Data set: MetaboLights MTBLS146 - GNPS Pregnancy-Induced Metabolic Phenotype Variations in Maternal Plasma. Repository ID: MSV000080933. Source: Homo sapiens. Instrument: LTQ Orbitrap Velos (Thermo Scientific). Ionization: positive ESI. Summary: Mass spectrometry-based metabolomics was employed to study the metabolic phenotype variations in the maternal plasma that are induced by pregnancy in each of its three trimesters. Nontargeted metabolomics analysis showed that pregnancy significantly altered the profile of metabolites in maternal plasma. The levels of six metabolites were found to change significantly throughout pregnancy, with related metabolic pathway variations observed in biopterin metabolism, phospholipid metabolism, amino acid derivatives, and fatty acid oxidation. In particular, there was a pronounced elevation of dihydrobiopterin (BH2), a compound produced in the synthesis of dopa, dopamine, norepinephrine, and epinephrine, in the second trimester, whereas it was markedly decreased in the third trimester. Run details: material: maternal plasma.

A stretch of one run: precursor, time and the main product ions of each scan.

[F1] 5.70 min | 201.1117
111.063 (274)
129.067 (938)
147.045 (74)
155.106 (43)
156.957 (43)
169.029 (54)
183.087 (1000)

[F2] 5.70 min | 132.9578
86.102 (664)
87.102 (620)
88.007 (102)
88.971 (1000)
91.120 (66)
97.091 (96)
100.997 (44)
105.048 (238)
115.042 (406)

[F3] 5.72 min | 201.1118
111.109 (297)
129.095 (953)
147.092 (62)
157.031 (59)
169.008 (48)
183.124 (1000)

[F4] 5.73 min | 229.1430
129.102 (321)
141.130 (51)
142.098 (49)
147.084 (383)
193.128 (130)
211.147 (1000)

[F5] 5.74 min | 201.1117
111.104 (269)
129.082 (942)
147.082 (68)
155.012 (43)
157.047 (48)
169.058 (60)
183.093 (1000)

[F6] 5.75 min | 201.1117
101.138 (42)
111.110 (294)
129.093 (961)
147.078 (76)
155.052 (50)
157.034 (47)
169.116 (46)
183.148 (1000)

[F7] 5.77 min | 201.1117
111.087 (288)
129.066 (949)
147.070 (60)
155.046 (43)
156.929 (48)
183.135 (1000)

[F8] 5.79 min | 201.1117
111.103 (299)
129.102 (993)
147.128 (64)
155.100 (41)
157.011 (44)
169.040 (45)
183.105 (1000)

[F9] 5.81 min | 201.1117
101.117 (40)
111.134 (306)
129.075 (992)
147.108 (63)
155.033 (43)
157.034 (43)
169.077 (58)
183.089 (1000)

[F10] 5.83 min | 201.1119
101.057 (46)
111.075 (285)
129.054 (973)
147.075 (63)
154.995 (42)
156.991 (51)
169.013 (53)
183.091 (1000)

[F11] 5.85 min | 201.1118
111.096 (298)
129.094 (976)
147.108 (67)
155.089 (42)
157.011 (54)
169.033 (50)
183.135 (1000)

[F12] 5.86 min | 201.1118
111.080 (304)
129.074 (974)
147.079 (75)
156.978 (46)
168.991 (45)
183.088 (1000)

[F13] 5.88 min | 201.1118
101.102 (40)
111.098 (292)
129.081 (948)
147.025 (71)
155.002 (41)
157.003 (55)
169.074 (47)
183.063 (1000)

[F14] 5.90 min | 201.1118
101.122 (46)
111.117 (309)
129.104 (996)
147.113 (68)
157.026 (48)
169.151 (46)
183.113 (1000)

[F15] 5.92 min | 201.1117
111.072 (302)
129.065 (1000)
147.029 (70)
156.973 (45)
169.026 (63)
183.100 (977)

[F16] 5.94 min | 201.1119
101.131 (42)
111.121 (296)
129.129 (939)
155.037 (42)
157.025 (48)
169.033 (47)
183.120 (1000)

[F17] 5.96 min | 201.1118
111.088 (288)
129.068 (1000)
147.077 (67)
157.073 (42)
183.052 (990)

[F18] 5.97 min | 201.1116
101.098 (43)
111.081 (290)
129.065 (952)
147.047 (69)
154.969 (52)
156.987 (59)
169.008 (51)
183.075 (1000)

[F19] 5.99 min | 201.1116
101.118 (46)
111.113 (290)
129.092 (949)
147.079 (77)
157.002 (45)
169.014 (57)
183.123 (1000)

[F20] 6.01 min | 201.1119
111.074 (295)
129.043 (1000)
147.062 (60)
156.979 (46)
169.016 (47)
183.071 (993)

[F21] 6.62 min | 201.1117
111.126 (268)
129.100 (1000)
147.139 (74)
157.043 (48)
169.135 (59)
183.117 (987)

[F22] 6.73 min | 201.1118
111.077 (284)
129.101 (971)
147.170 (69)
169.032 (63)
183.083 (1000)

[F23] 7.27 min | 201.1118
111.076 (278)
129.040 (940)
147.079 (64)
156.989 (40)
169.006 (73)
183.075 (1000)

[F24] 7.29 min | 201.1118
101.127 (44)
111.089 (294)
129.067 (967)
147.107 (66)
169.004 (65)
183.078 (1000)

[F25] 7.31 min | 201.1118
101.111 (45)
111.113 (292)
129.095 (949)
147.065 (66)
155.026 (40)
169.014 (79)
183.083 (1000)

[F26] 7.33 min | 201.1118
101.124 (41)
111.109 (282)
129.056 (940)
147.087 (61)
155.033 (40)
156.996 (55)
169.036 (75)
183.082 (1000)

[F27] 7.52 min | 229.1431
129.102 (322)
147.129 (388)
193.119 (105)
211.149 (1000)

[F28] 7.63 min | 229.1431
111.115 (54)
129.102 (328)
141.107 (51)
147.082 (416)
193.142 (119)
211.164 (1000)

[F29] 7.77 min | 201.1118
111.084 (293)
129.080 (1000)
147.088 (66)
155.052 (57)
156.989 (51)
169.016 (92)
183.125 (924)

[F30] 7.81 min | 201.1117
111.082 (277)
129.051 (914)
147.097 (67)
155.097 (48)
156.980 (51)
168.983 (97)
183.101 (1000)

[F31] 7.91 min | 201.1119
111.054 (293)
129.049 (938)
147.067 (81)
155.005 (44)
157.048 (47)
168.995 (87)
183.078 (1000)

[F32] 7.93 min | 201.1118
111.098 (280)
129.085 (968)
147.103 (72)
155.036 (42)
157.022 (52)
169.041 (82)
183.115 (1000)

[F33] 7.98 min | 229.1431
111.097 (62)
129.103 (352)
141.107 (41)
147.090 (429)
193.130 (129)
197.061 (46)
211.162 (1000)

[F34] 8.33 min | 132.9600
87.085 (136)
89.005 (1000)
101.041 (246)
105.105 (147)

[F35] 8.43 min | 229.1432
111.111 (53)
129.102 (356)
147.086 (438)
193.125 (115)
197.073 (49)
199.046 (43)
211.136 (1000)

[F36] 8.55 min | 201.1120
111.061 (298)
129.065 (958)
147.055 (77)
155.025 (143)
156.956 (76)
169.013 (84)
170.978 (70)
173.076 (52)
183.086 (1000)

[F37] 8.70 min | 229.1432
111.099 (69)
129.102 (347)
147.090 (408)
193.144 (131)
197.078 (42)
211.132 (1000)
211.775 (48)

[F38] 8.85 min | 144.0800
85.048 (76)
85.982 (58)
88.103 (52)
100.079 (65)
101.013 (105)
102.110 (127)
108.104 (46)
112.102 (453)
113.133 (109)
116.134 (448)
117.078 (1000)
118.127 (101)
126.140 (283)
128.057 (55)

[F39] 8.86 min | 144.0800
61.005 (57)
85.063 (97)
98.081 (510)
99.125 (105)
100.074 (139)
101.031 (279)
102.961 (59)
111.150 (97)
112.987 (55)
114.956 (52)
116.158 (310)
118.126 (240)
126.078 (314)
127.113 (1000)

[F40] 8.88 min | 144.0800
85.089 (104)
98.135 (230)
99.991 (143)
101.122 (161)
112.111 (792)
114.941 (109)
117.139 (984)
118.142 (295)
126.110 (370)
127.036 (1000)

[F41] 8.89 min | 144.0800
81.076 (44)
84.086 (105)
88.057 (56)
101.068 (328)
102.109 (57)
109.051 (86)
112.134 (557)
117.142 (1000)
126.146 (428)
127.114 (839)

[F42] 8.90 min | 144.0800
57.084 (56)
71.090 (130)
99.098 (376)
100.064 (127)
101.038 (190)
102.114 (63)
103.136 (61)
109.138 (244)
112.143 (263)
114.977 (103)
116.129 (443)
118.151 (61)
126.140 (558)
127.161 (1000)

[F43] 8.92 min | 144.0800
58.065 (43)
85.089 (83)
99.138 (333)
101.073 (535)
102.065 (73)
112.141 (614)
117.131 (653)
118.122 (42)
127.151 (1000)

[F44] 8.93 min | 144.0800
84.076 (207)
97.079 (47)
101.062 (227)
112.102 (239)
116.157 (290)
117.160 (343)
126.120 (256)
127.120 (1000)
129.123 (40)

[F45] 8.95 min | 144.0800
88.109 (74)
99.120 (251)
100.014 (121)
100.973 (236)
102.084 (62)
112.061 (419)
113.033 (124)
114.133 (68)
115.008 (46)
117.157 (182)
126.063 (324)
127.138 (1000)

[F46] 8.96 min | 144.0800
84.051 (236)
99.128 (347)
99.963 (129)
100.970 (465)
102.073 (76)
102.956 (42)
111.144 (61)
115.082 (49)
117.132 (185)
126.161 (385)
127.078 (1000)
129.127 (61)

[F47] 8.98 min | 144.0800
84.028 (243)
85.071 (89)
98.133 (460)
99.097 (286)
100.020 (92)
100.954 (352)
102.118 (138)
109.061 (106)
111.036 (73)
112.104 (574)
115.141 (109)
117.001 (141)
126.096 (394)
127.049 (1000)

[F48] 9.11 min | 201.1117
101.130 (44)
111.088 (276)
129.059 (860)
147.055 (76)
155.133 (40)
157.076 (54)
169.043 (70)
173.126 (63)
183.127 (1000)
186.134 (88)

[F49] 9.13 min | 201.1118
111.058 (280)
129.045 (861)
147.077 (65)
155.055 (56)
157.004 (68)
159.123 (42)
169.013 (99)
173.094 (67)
183.113 (1000)
186.103 (90)

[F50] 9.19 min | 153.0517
93.100 (211)
107.145 (206)
110.148 (44)
111.138 (236)
121.073 (837)
125.071 (985)
135.092 (1000)
136.121 (50)
138.153 (47)
139.075 (51)

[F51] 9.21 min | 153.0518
81.087 (44)
83.061 (61)
93.099 (152)
95.126 (90)
107.061 (155)
109.102 (112)
111.096 (207)
121.047 (826)
125.087 (833)
135.070 (1000)
136.069 (46)
139.153 (76)

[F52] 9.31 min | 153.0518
93.111 (164)
97.072 (94)
107.138 (210)
111.090 (256)
121.047 (812)
123.117 (55)
125.080 (787)
135.094 (1000)
136.138 (66)
139.109 (66)

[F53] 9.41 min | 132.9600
86.997 (75)
88.932 (1000)
101.001 (140)
105.067 (113)

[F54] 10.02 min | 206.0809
118.126 (50)
130.121 (62)
160.107 (661)
170.080 (45)
173.966 (119)
188.087 (1000)

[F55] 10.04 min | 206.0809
118.110 (48)
130.105 (61)
146.077 (43)
160.076 (668)
170.042 (49)
173.954 (134)
188.064 (1000)

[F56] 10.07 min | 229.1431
83.110 (42)
111.094 (72)
129.103 (324)
141.123 (49)
147.090 (424)
187.068 (47)
193.100 (101)
197.050 (69)
201.091 (46)
211.141 (1000)

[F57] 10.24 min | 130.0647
74.099 (1000)
84.121 (590)
87.035 (559)
101.104 (49)
112.998 (121)

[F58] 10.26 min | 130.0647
74.074 (1000)
84.120 (361)
85.102 (89)
86.083 (88)
87.005 (509)
99.061 (59)
103.120 (98)
112.140 (163)
113.088 (120)

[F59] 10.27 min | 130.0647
74.055 (1000)
84.096 (545)
85.000 (162)
86.086 (95)
87.013 (557)
98.113 (156)
99.124 (48)
100.079 (49)
102.125 (262)
103.141 (84)
113.128 (97)

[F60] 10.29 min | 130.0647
74.081 (1000)
84.113 (493)
85.106 (116)
87.085 (540)
99.046 (101)
100.034 (42)
101.053 (65)
102.128 (205)
112.136 (251)

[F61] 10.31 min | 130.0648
74.039 (1000)
84.091 (548)
84.995 (169)
86.071 (111)
86.972 (652)
88.113 (72)
99.052 (64)
102.107 (193)
103.063 (99)
112.097 (249)
113.129 (150)

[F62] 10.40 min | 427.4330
339.683 (1000)
395.441 (867)
396.111 (324)
413.425 (72)

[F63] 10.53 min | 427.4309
339.417 (559)
357.383 (52)
394.822 (174)
395.485 (1000)
413.410 (85)

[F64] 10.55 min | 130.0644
74.053 (328)
84.073 (1000)
85.090 (200)
86.097 (190)
86.983 (893)
88.077 (94)
98.094 (321)
99.074 (82)
102.092 (386)
112.059 (259)
113.123 (344)

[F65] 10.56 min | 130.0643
58.060 (40)
74.064 (454)
84.093 (1000)
85.050 (141)
86.085 (248)
86.960 (996)
98.134 (268)
99.123 (114)
101.069 (85)
103.128 (173)
108.001 (76)
112.035 (383)

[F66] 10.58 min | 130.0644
85.092 (272)
86.092 (198)
86.990 (1000)
91.027 (107)
98.121 (222)
99.052 (128)
100.044 (85)
101.076 (141)
102.095 (399)
112.149 (396)
115.014 (40)
116.119 (85)

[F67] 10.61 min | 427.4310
271.166 (100)
357.417 (368)
381.266 (90)
394.829 (1000)
409.374 (128)
413.360 (543)
414.273 (45)

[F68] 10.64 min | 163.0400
89.104 (53)
131.003 (231)
133.069 (1000)
134.136 (63)
135.083 (317)
145.143 (81)
149.069 (90)

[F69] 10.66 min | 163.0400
107.096 (161)
121.128 (86)
131.003 (285)
133.069 (1000)
134.077 (127)
135.071 (284)
145.167 (81)
149.080 (90)

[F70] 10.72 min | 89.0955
58.992 (1000)
72.103 (490)
75.006 (137)
76.996 (241)
79.081 (217)

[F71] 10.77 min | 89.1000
57.082 (1000)
61.913 (60)
72.093 (198)
75.053 (71)
79.043 (58)

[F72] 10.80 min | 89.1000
54.993 (103)
59.086 (1000)
70.047 (93)
75.096 (211)

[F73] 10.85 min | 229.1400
129.060 (133)
147.067 (168)
187.140 (67)
197.103 (44)
211.196 (1000)

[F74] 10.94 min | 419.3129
149.056 (216)
266.245 (52)
275.182 (1000)
293.283 (467)
373.330 (43)
375.335 (55)
387.346 (58)
391.308 (92)
400.747 (67)
401.403 (213)
402.355 (52)

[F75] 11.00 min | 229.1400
111.142 (64)
129.135 (300)
141.171 (54)
147.091 (372)
183.085 (50)
187.161 (163)
193.206 (115)
194.191 (45)
197.099 (73)
201.127 (91)
211.171 (1000)
212.133 (69)

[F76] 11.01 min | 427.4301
357.418 (46)
394.844 (156)
395.476 (1000)
409.383 (56)
413.417 (74)

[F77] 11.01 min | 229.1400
111.089 (61)
129.097 (265)
141.151 (41)
147.074 (356)
183.155 (43)
187.053 (135)
193.145 (69)
197.175 (116)
201.128 (82)
211.134 (1000)
212.082 (52)
214.191 (46)

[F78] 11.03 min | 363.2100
121.148 (109)
241.195 (72)
249.218 (79)
251.257 (76)
267.276 (250)
269.271 (140)
279.284 (67)
281.251 (163)
291.305 (170)
309.319 (606)
315.326 (88)
327.320 (1000)
335.325 (57)
345.346 (670)

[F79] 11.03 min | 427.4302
199.042 (74)
211.139 (62)
299.365 (57)
338.175 (59)
340.043 (169)
357.433 (371)
371.425 (61)
381.306 (91)
394.831 (1000)
396.108 (252)
399.339 (105)
409.391 (498)
410.301 (100)
413.438 (577)

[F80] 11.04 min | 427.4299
271.222 (65)
338.412 (98)
340.164 (184)
371.431 (57)
381.298 (95)
394.818 (1000)
396.242 (77)
399.286 (71)
409.464 (358)
410.349 (85)
413.429 (465)
414.203 (46)

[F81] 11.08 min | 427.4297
339.419 (476)
394.867 (151)
395.484 (1000)
409.406 (47)
413.437 (78)

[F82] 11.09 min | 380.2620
139.037 (63)
153.024 (47)
167.055 (199)
181.050 (94)
209.084 (211)
210.068 (1000)
279.221 (185)
280.203 (228)

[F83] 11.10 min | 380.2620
139.006 (62)
167.022 (179)
181.007 (103)
209.098 (221)
210.048 (1000)
279.197 (149)
280.201 (195)

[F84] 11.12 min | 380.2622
139.015 (74)
153.011 (52)
167.053 (170)
181.048 (94)
209.092 (216)
210.076 (1000)
279.246 (140)
280.202 (204)

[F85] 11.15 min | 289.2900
88.109 (240)
106.119 (1000)
107.077 (136)
271.335 (174)

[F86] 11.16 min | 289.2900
107.132 (1000)
272.018 (146)

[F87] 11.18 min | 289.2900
88.125 (414)
106.125 (1000)
107.114 (80)

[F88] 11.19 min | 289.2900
88.119 (438)
102.131 (296)
106.141 (1000)
107.116 (53)
226.259 (49)
271.326 (447)

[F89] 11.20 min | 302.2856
104.076 (110)
131.105 (44)
132.097 (362)
155.123 (47)
173.164 (118)
183.173 (218)
201.188 (1000)
202.142 (350)
220.221 (42)
228.221 (86)
246.303 (180)
285.254 (198)

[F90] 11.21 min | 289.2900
107.145 (93)
271.342 (1000)

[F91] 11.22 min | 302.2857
103.110 (43)
104.121 (140)
131.152 (79)
132.124 (433)
155.150 (49)
158.192 (53)
173.157 (127)
183.155 (202)
201.176 (1000)
202.159 (396)
228.258 (80)
246.278 (167)
285.296 (128)
